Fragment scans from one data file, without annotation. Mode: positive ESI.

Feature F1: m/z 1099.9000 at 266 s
775.282=10; 867.226=100; 937.251=8; 984.895=8; 1054.439=12;
1055.456=14; 1056.503=14; 1080.423=24; 1081.433=51; 1082.303=25

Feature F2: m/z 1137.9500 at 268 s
678.689=23; 813.202=31; 930.921=21; 1053.498=22; 1092.645=32;
1102.839=23; 1106.695=25; 1119.173=100; 1119.939=38; 1120.755=54

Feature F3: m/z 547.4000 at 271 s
352.216=25; 415.260=34; 431.312=21; 489.240=32; 528.244=100;
529.285=98; 530.266=37; 537.084=92; 537.883=48; 538.648=29

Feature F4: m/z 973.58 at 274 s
497.256=43; 852.402=22; 912.631=19; 927.365=30; 928.406=28;
929.399=38; 953.368=63; 954.424=100; 955.463=75; 956.335=54

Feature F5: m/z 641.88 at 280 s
510.089=20; 512.392=25; 525.423=21; 595.113=26; 622.261=64;
623.293=100; 624.309=62; 625.367=21; 631.665=54; 632.439=30

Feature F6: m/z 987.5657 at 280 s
513.314=44; 851.308=59; 852.428=31; 866.694=29; 889.565=28;
943.572=38; 944.613=38; 968.231=84; 969.335=100; 970.263=85

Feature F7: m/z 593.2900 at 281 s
477.305=16; 509.368=18; 548.245=23; 549.423=20; 550.317=16;
574.235=62; 575.206=100; 576.229=45; 577.288=16; 583.259=38

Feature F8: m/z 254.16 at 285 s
164.973=10; 177.067=4; 194.131=66; 195.087=100; 196.160=4;
212.158=4; 236.284=8; 237.157=41

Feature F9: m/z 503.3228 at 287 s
263.200=25; 280.197=20; 376.297=20; 385.220=19; 468.384=19;
486.266=100; 487.353=87; 488.239=29; 495.409=59; 496.785=49

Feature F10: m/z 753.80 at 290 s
429.138=50; 593.210=24; 624.351=33; 708.288=27; 709.367=55;
710.452=21; 734.401=73; 735.413=100; 736.383=48; 743.723=30

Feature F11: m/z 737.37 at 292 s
608.392=23; 622.411=24; 647.153=40; 692.068=23; 693.425=38;
718.528=100; 719.438=91; 720.460=44; 727.218=37; 728.166=30

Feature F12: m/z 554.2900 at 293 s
312.189=38; 493.179=27; 509.285=25; 510.353=26; 535.227=87;
536.295=100; 537.316=49; 541.178=26; 544.257=87; 545.061=36

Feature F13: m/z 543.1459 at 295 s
416.421=22; 431.157=22; 487.206=27; 498.302=33; 526.172=78;
527.302=100; 528.271=50; 534.585=31; 535.611=78; 536.572=62

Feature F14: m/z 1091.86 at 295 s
616.346=64; 677.464=18; 977.417=21; 1029.386=19; 1045.994=18;
1056.517=20; 1072.426=100; 1073.385=60; 1074.333=59; 1075.273=19

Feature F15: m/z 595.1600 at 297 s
466.312=22; 506.253=16; 527.277=17; 549.316=16; 576.375=100;
577.318=66; 578.286=19; 584.808=18; 585.592=47; 586.449=18

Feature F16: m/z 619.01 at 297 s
503.477=22; 558.606=23; 559.232=92; 560.256=68; 574.083=30;
588.186=20; 600.228=100; 601.240=96; 602.396=26; 609.096=95

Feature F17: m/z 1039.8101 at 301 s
909.775=17; 924.857=16; 958.541=14; 978.698=22; 994.251=18;
995.449=19; 1000.297=18; 1020.504=100; 1021.472=91; 1022.437=29

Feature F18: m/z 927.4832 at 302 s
533.311=52; 677.212=35; 734.115=21; 823.156=27; 884.448=39;
885.353=29; 909.349=41; 910.460=100; 911.399=92; 912.501=51

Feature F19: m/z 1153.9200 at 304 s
677.565=33; 678.687=30; 829.247=30; 1063.075=24; 1092.129=32;
1109.411=22; 1122.279=35; 1134.311=60; 1135.316=100; 1136.403=46

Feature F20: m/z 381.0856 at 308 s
254.977=71; 291.078=16; 324.293=17; 332.153=16; 338.193=14;
339.180=18; 364.098=59; 365.263=71; 366.091=100; 373.134=48

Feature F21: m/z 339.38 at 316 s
241.168=13; 255.115=17; 268.277=18; 270.988=83; 293.106=54;
294.144=17; 321.252=100; 323.344=23; 330.163=33; 330.932=28

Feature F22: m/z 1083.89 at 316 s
596.797=25; 846.046=24; 851.301=49; 867.341=38; 893.605=35;
920.263=27; 1060.503=26; 1064.639=100; 1065.568=53; 1066.874=42

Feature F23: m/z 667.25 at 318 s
351.298=18; 373.311=18; 391.332=100; 392.351=11; 409.352=49;
647.453=83; 648.374=33; 649.353=21; 650.365=10; 657.051=18

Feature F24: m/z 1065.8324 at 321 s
652.768=12; 753.310=19; 851.272=100; 852.358=15; 986.333=9;
1022.656=12; 1023.621=16; 1048.491=58; 1049.547=60; 1050.664=17

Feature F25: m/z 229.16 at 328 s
69.967=14; 86.113=7; 115.990=100; 169.028=14; 183.129=8;
210.138=4; 211.108=53; 212.138=12

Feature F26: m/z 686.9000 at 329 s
434.390=34; 515.163=42; 563.991=48; 565.039=21; 641.470=27;
667.335=69; 668.393=100; 669.348=91; 676.599=22; 677.674=47

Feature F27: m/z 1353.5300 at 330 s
1029.322=15; 1071.266=42; 1072.398=11; 1173.231=10; 1191.304=27;
1192.357=10; 1233.299=100; 1234.419=47; 1293.228=23; 1294.316=14

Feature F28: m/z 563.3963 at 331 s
445.103=27; 446.915=22; 505.936=22; 506.978=19; 520.247=18;
534.075=22; 546.184=100; 547.270=78; 548.307=31; 555.339=68

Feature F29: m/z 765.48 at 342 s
636.269=21; 689.173=26; 690.181=21; 720.433=27; 721.399=34;
746.362=100; 747.460=86; 748.425=20; 755.191=29; 756.245=24

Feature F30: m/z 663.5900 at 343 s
527.179=54; 543.191=33; 547.202=24; 548.439=24; 618.132=27;
619.243=33; 644.472=100; 645.410=88; 646.359=58; 653.603=65

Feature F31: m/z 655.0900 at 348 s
351.310=21; 352.308=29; 353.425=17; 377.318=20; 378.385=40;
379.375=48; 396.317=16; 397.349=20; 635.437=100; 636.430=18

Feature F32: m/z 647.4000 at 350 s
527.322=39; 533.623=33; 588.452=49; 602.176=23; 603.409=27;
628.332=100; 629.394=64; 630.428=34; 637.150=43; 638.143=36

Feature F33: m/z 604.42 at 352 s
513.226=27; 527.371=30; 543.351=19; 559.450=22; 560.387=21;
585.324=100; 586.304=72; 587.313=36; 594.220=30; 594.942=21

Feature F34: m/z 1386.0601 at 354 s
1209.863=22; 1222.705=24; 1285.826=23; 1290.212=31; 1347.675=23;
1349.822=29; 1354.235=36; 1366.442=100; 1367.500=40; 1368.149=27

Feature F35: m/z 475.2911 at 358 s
188.098=10; 234.102=100; 235.147=94; 236.099=53; 242.131=10;
356.255=7; 458.147=14; 459.129=15; 467.513=11; 468.558=8

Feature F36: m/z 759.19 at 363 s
254.989=97; 507.206=32; 527.293=38; 588.318=98; 596.404=34;
616.542=45; 668.520=35; 740.392=88; 741.356=100; 749.302=32

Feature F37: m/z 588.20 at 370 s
336.164=34; 345.327=49; 426.358=59; 498.192=35; 507.380=100;
569.322=70; 570.310=87; 571.351=40; 577.999=56; 579.080=55

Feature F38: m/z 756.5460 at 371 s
347.316=11; 609.116=11; 615.429=100; 713.291=11; 723.431=9;
737.357=16; 738.510=36; 739.416=29; 740.554=8; 747.046=8

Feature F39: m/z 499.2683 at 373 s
256.154=16; 377.258=100; 378.278=15

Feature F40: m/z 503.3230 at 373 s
234.218=19; 276.142=23; 381.305=42; 382.260=100; 484.204=70;
485.407=78; 486.426=26; 493.161=54; 494.021=59; 494.975=22

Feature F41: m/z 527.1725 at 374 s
347.152=90; 348.247=13; 365.144=100; 366.173=12; 407.330=8;
467.146=54; 468.209=9; 508.455=5; 509.209=31; 510.216=8

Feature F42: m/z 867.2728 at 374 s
705.204=75; 705.981=17; 807.351=100; 808.226=17; 822.860=25;
830.166=18; 847.617=42; 848.322=58; 849.243=67; 850.233=25

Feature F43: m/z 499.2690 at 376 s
256.036=5; 257.132=5; 274.092=7; 377.334=16; 378.324=47;
379.278=100; 380.367=15

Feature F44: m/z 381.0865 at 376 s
219.078=27; 324.314=17; 345.144=27; 362.137=58; 363.203=100;
364.107=21; 370.866=64; 372.100=71; 373.243=23; 374.083=18

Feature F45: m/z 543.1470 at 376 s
423.301=69; 428.299=32; 429.335=30; 496.746=44; 524.266=66;
525.319=98; 526.322=43; 533.050=100; 534.118=60; 535.461=31

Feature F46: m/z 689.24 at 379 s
347.168=35; 365.180=29; 509.203=81; 510.334=14; 527.215=100;
528.213=21; 569.128=8; 629.236=57; 630.257=13; 671.261=21

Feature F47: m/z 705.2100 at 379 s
363.254=16; 391.366=41; 543.242=18; 563.509=100; 564.563=47;
685.499=29; 686.414=35; 687.358=67; 688.333=18; 694.599=16

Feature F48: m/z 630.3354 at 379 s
466.973=31; 482.281=25; 516.315=25; 526.908=32; 585.253=26;
611.269=100; 612.375=86; 613.364=58; 620.079=60; 621.184=44

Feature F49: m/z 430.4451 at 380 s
203.106=100; 229.146=26; 373.067=25; 384.423=23; 411.279=66;
412.186=85; 413.248=59; 421.489=79; 422.488=24; 423.703=28

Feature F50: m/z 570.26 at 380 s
456.264=24; 509.277=32; 510.261=23; 524.329=16; 525.360=17;
539.166=17; 551.312=100; 552.297=46; 553.151=21; 560.549=57

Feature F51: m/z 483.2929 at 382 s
258.115=33; 362.322=16; 363.283=100; 364.366=14

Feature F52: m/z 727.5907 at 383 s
313.388=58; 607.189=24; 683.373=71; 684.395=49; 690.513=24;
708.520=51; 709.434=100; 710.277=87; 717.671=23; 718.634=25

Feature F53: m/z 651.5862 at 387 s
351.312=68; 352.399=13; 359.354=13; 369.326=24; 377.386=100;
378.408=18; 395.356=41; 632.649=10; 633.441=80; 634.426=22

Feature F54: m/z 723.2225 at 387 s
381.253=42; 439.461=22; 528.145=25; 529.061=31; 594.301=22;
679.267=21; 704.417=68; 705.380=100; 706.387=34; 713.252=27

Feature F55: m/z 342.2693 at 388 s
115.991=100; 325.338=17

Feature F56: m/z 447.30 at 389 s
175.186=16; 220.280=16; 221.111=100; 222.204=8; 428.195=13;
429.275=27; 430.320=7; 437.132=7; 438.053=10; 438.988=6

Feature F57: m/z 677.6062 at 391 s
331.351=6; 359.374=16; 377.360=100; 378.392=21; 395.325=33;
396.305=8; 659.473=39; 660.469=15

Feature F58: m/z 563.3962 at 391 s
504.224=26; 518.524=46; 525.959=16; 527.352=30; 532.489=31;
544.364=100; 545.446=64; 546.420=22; 553.235=42; 554.117=58

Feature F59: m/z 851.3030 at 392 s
347.106=21; 509.210=53; 527.170=61; 528.281=18; 671.223=64;
689.244=100; 690.225=32; 791.256=81; 792.280=33; 833.389=18

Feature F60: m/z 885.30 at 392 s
543.116=67; 570.224=39; 764.196=20; 840.477=24; 841.481=21;
854.478=21; 865.499=43; 866.569=74; 867.488=100; 868.483=42

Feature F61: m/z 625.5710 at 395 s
309.311=4; 333.292=18; 351.323=100; 352.323=18; 369.305=36;
370.349=4; 606.579=16; 607.413=47; 608.371=16

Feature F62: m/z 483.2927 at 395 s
240.068=7; 256.082=29; 361.289=100; 362.292=18

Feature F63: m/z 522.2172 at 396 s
280.146=21; 296.084=94; 401.110=27; 477.333=30; 478.348=17;
490.978=19; 503.173=91; 504.245=92; 512.112=100; 513.157=54

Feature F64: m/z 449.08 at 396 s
221.142=31; 222.106=30; 223.006=61; 365.167=21; 381.097=55;
402.945=100; 430.223=41; 431.189=28; 439.004=32; 440.016=23

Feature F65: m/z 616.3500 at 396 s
497.280=6; 498.344=18; 556.412=7; 557.264=100; 558.295=31;
571.132=5; 597.310=18; 598.285=17; 599.310=7; 606.070=10

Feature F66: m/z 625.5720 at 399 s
323.365=12; 349.299=71; 351.348=47; 367.270=30; 369.406=22;
377.375=16; 604.362=23; 605.400=100; 606.319=15; 613.300=14

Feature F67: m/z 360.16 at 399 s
129.113=29; 147.165=27; 213.145=22; 229.219=27; 263.325=25;
325.116=100; 341.146=77; 342.191=77; 343.231=51; 350.413=59

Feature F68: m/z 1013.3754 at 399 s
509.290=39; 671.248=44; 689.211=59; 690.233=24; 833.199=56;
851.273=90; 852.325=33; 893.279=43; 953.264=100; 954.221=40

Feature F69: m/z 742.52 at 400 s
497.328=34; 697.353=20; 698.397=23; 699.311=26; 705.267=15;
723.336=67; 724.351=100; 725.349=36; 732.270=29; 733.186=30

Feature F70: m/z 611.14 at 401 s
355.241=19; 527.278=42; 543.295=32; 564.937=37; 566.154=18;
592.190=100; 593.273=99; 594.259=37; 601.092=65; 602.075=60

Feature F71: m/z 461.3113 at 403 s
218.128=7; 219.105=6; 234.065=18; 235.061=13; 236.063=100;
442.323=5; 443.380=7; 444.254=7

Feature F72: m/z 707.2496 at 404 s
365.143=100; 391.297=16; 513.404=9; 564.563=15; 687.471=15;
688.453=17; 689.411=14; 690.346=7; 696.676=7; 697.712=7

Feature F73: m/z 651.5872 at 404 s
349.323=32; 486.446=19; 535.286=19; 604.359=27; 605.451=33;
620.449=20; 630.268=100; 631.354=100; 632.233=27; 639.938=49

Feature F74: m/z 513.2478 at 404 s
272.198=8; 273.144=4; 274.087=8; 353.300=5; 393.284=34;
394.305=100; 395.233=71; 396.201=15; 497.225=4

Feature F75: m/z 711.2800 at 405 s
582.431=18; 591.148=37; 666.333=29; 667.327=19; 692.098=100;
693.287=59; 694.423=28; 700.850=25; 701.450=32; 702.274=23

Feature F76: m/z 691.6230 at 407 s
373.458=20; 391.342=100; 392.442=13; 409.344=39; 510.228=23;
527.247=12; 528.206=29; 630.220=25; 672.238=13; 673.405=48

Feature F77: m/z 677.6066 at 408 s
359.352=11; 360.403=14; 377.288=62; 378.401=100; 379.453=24;
395.354=26; 396.318=26; 507.123=11; 660.400=77; 661.433=25

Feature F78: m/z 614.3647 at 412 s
271.069=35; 497.173=100; 500.105=11; 555.163=16; 595.354=29;
596.281=33; 597.254=15; 604.214=24; 604.863=11; 605.514=15

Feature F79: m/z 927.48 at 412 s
796.891=24; 852.229=25; 853.321=19; 882.371=25; 883.378=23;
907.494=65; 908.410=100; 909.389=88; 910.363=44; 916.876=34

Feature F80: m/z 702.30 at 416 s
573.366=17; 586.446=29; 612.117=19; 657.224=17; 682.729=43;
683.421=69; 684.307=100; 685.291=20; 691.779=21; 692.506=45

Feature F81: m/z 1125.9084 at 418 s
836.961=20; 926.429=44; 1089.349=18; 1092.572=18; 1093.325=18;
1097.660=18; 1106.467=68; 1107.516=100; 1108.478=36; 1109.709=36

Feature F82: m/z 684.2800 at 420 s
555.360=24; 570.355=25; 585.193=16; 639.132=32; 665.216=100;
666.251=81; 667.329=30; 673.654=38; 674.545=53; 675.449=24

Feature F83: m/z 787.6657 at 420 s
658.158=22; 671.417=20; 672.463=15; 673.271=14; 742.340=22;
743.339=20; 768.427=100; 769.394=98; 770.382=31; 777.662=52

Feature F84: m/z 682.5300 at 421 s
379.327=17; 380.421=17; 637.442=22; 645.388=16; 646.373=17;
663.330=100; 664.318=52; 665.376=39; 672.167=47; 673.061=36

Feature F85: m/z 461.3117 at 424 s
188.002=14; 234.076=100; 400.962=11; 414.304=12; 440.260=44;
441.206=30; 442.222=11; 449.677=32; 450.505=20; 452.468=13

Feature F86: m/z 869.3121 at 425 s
706.203=54; 808.135=100; 809.307=21; 810.356=22; 824.582=21;
849.605=30; 850.357=64; 851.393=29; 852.340=36; 853.858=26

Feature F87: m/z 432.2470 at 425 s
234.181=7; 365.279=7; 395.165=7; 413.209=29; 414.309=59;
415.186=100; 421.763=12; 423.423=23; 424.337=7; 425.300=11

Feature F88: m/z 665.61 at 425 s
373.364=21; 391.399=100; 409.391=42; 524.028=28; 542.064=35;
619.103=14; 646.380=35; 647.404=72; 648.315=32; 655.276=15

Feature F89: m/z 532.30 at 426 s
415.128=22; 443.046=18; 474.175=21; 513.234=88; 514.239=100;
515.312=32; 519.397=18; 522.121=70; 522.875=28; 523.549=41

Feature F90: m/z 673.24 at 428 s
330.161=20; 510.203=20; 559.462=64; 629.269=24; 654.286=76;
655.398=100; 656.388=35; 657.366=18; 663.177=40; 664.153=22

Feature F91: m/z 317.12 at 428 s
129.149=27; 147.121=57; 203.235=32; 228.151=25; 298.164=83;
299.173=100; 300.245=47; 307.147=38; 307.896=73; 310.245=31

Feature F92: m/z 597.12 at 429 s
344.113=39; 353.346=45; 425.257=38; 434.270=100; 506.099=33;
515.326=88; 578.247=46; 579.189=38; 587.061=46; 588.005=25

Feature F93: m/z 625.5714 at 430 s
333.319=9; 334.323=11; 351.291=73; 352.339=91; 369.323=24;
370.298=31; 608.390=100; 609.430=28; 610.396=7; 618.160=10

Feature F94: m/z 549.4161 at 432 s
429.231=19; 459.122=33; 460.273=100; 491.903=12; 504.177=12;
530.234=76; 531.255=62; 532.353=21; 539.154=46; 539.987=39

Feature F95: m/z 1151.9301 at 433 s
962.208=27; 1009.252=55; 1019.521=27; 1091.337=33; 1110.152=28;
1114.502=27; 1126.644=28; 1132.300=60; 1133.262=100; 1134.417=56

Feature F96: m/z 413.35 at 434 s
301.106=11; 352.161=9; 353.199=9; 367.113=7; 377.309=9;
394.374=11; 395.335=100; 396.171=12; 404.063=13; 404.953=8

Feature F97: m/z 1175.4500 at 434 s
671.211=29; 689.208=27; 833.274=28; 851.206=51; 995.281=45;
1013.340=70; 1055.273=100; 1056.315=34; 1115.266=75; 1116.338=27

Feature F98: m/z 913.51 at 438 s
750.128=35; 751.079=30; 822.333=24; 852.239=25; 869.459=24;
878.344=26; 893.564=35; 894.348=75; 895.381=100; 896.510=50

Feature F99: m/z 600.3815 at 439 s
257.004=12; 428.101=8; 481.339=7; 482.288=26; 483.314=100;
581.316=18; 582.400=22; 583.388=10; 590.169=19; 591.190=9

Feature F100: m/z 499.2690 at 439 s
274.056=6; 275.043=6; 379.280=42; 380.231=100; 381.239=45;
382.197=6; 482.245=6; 483.206=6; 491.725=5; 492.533=7

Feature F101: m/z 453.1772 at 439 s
335.321=41; 397.025=36; 408.162=37; 411.303=32; 436.329=100;
437.244=68; 438.152=75; 445.137=70; 446.145=48; 447.128=90

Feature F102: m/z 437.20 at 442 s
303.236=100; 346.206=43; 355.342=50; 407.198=22; 418.211=64;
419.175=76; 420.194=53; 427.069=58; 427.939=76; 428.785=49

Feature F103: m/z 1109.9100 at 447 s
785.108=31; 946.511=21; 949.144=24; 1019.345=17; 1079.910=19;
1085.819=20; 1087.041=21; 1090.476=68; 1091.441=100; 1092.451=39

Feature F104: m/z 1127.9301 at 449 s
651.504=37; 652.546=37; 954.423=14; 1076.715=20; 1078.709=13;
1083.391=19; 1098.490=13; 1108.570=59; 1109.567=100; 1110.581=23

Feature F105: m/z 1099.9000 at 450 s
867.314=100; 868.229=17; 877.142=13; 980.357=18; 1054.381=18;
1055.391=20; 1056.458=13; 1080.341=21; 1081.447=60; 1082.362=36

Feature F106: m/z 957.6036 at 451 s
483.351=51; 484.278=55; 497.275=16; 498.283=22; 499.224=36;
915.744=17; 940.319=44; 941.396=61; 942.279=100; 943.419=16

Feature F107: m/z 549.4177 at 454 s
415.214=88; 416.245=26; 427.121=20; 459.315=76; 503.161=25;
528.255=83; 529.263=100; 530.359=36; 537.582=69; 538.592=44

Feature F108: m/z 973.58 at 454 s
497.228=100; 498.277=86; 499.252=36; 927.575=18; 929.491=19;
942.426=24; 953.580=47; 954.447=58; 955.350=71; 956.308=40

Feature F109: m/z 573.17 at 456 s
443.228=14; 444.312=16; 459.276=24; 526.148=14; 528.104=15;
554.235=100; 555.195=74; 556.245=20; 563.253=46; 564.376=29

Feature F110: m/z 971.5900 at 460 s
497.245=41; 851.259=25; 910.645=22; 926.302=27; 927.277=25;
937.598=20; 951.430=59; 952.486=100; 953.395=72; 954.390=31

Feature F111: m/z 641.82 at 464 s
493.217=26; 525.442=23; 527.433=24; 580.967=40; 596.067=38;
622.318=80; 623.317=100; 624.396=62; 631.355=44; 632.124=58

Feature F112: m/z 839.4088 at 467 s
497.280=100; 506.122=38; 677.596=48; 749.663=62; 779.654=42;
814.549=45; 820.280=74; 821.263=78; 822.307=64; 823.963=39

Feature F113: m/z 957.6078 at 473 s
481.333=56; 482.307=45; 483.371=100; 497.279=97; 498.332=62;
937.499=39; 938.375=96; 939.349=79; 940.309=71; 941.143=44

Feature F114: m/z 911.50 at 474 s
497.444=51; 851.088=29; 852.162=31; 866.192=34; 874.323=36;
875.232=34; 892.228=50; 893.272=100; 894.302=74; 895.324=26

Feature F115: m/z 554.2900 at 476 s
312.147=27; 415.215=34; 433.165=24; 439.435=24; 535.328=97;
536.306=100; 537.314=53; 541.791=28; 544.083=85; 545.066=99

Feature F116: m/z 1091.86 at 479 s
616.155=100; 677.398=23; 758.393=24; 959.383=24; 1029.913=23;
1046.364=23; 1047.532=27; 1072.323=79; 1073.366=94; 1074.229=63

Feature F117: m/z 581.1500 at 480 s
239.017=62; 452.169=30; 467.448=26; 520.302=29; 536.138=29;
562.188=100; 563.246=95; 564.331=34; 571.064=84; 572.122=88

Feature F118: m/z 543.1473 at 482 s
424.355=36; 455.244=23; 498.231=25; 499.261=45; 501.426=24;
526.259=94; 527.285=94; 528.188=56; 535.076=100; 536.067=88

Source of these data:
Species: Pseudomonas
Instrument: LTQ FT
Study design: Bacterial colonies of many Bacillus and Pseudomonas strains were analysed by nanoDESI MS/MS to build a molecular network of their metabolites. The design compares strains across two genera without treatments.
Preparation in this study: Bacterial colonies on agar sampled directly by nanospray desorption electrospray ionisation (nanoDESI) MS/MS on an LTQ FT instrument.
Material: bacterial colony
Method: nanoDESI LTQ FT
Study: MS/MS networking guided analysis of molecule and gene cluster families - Figure 1
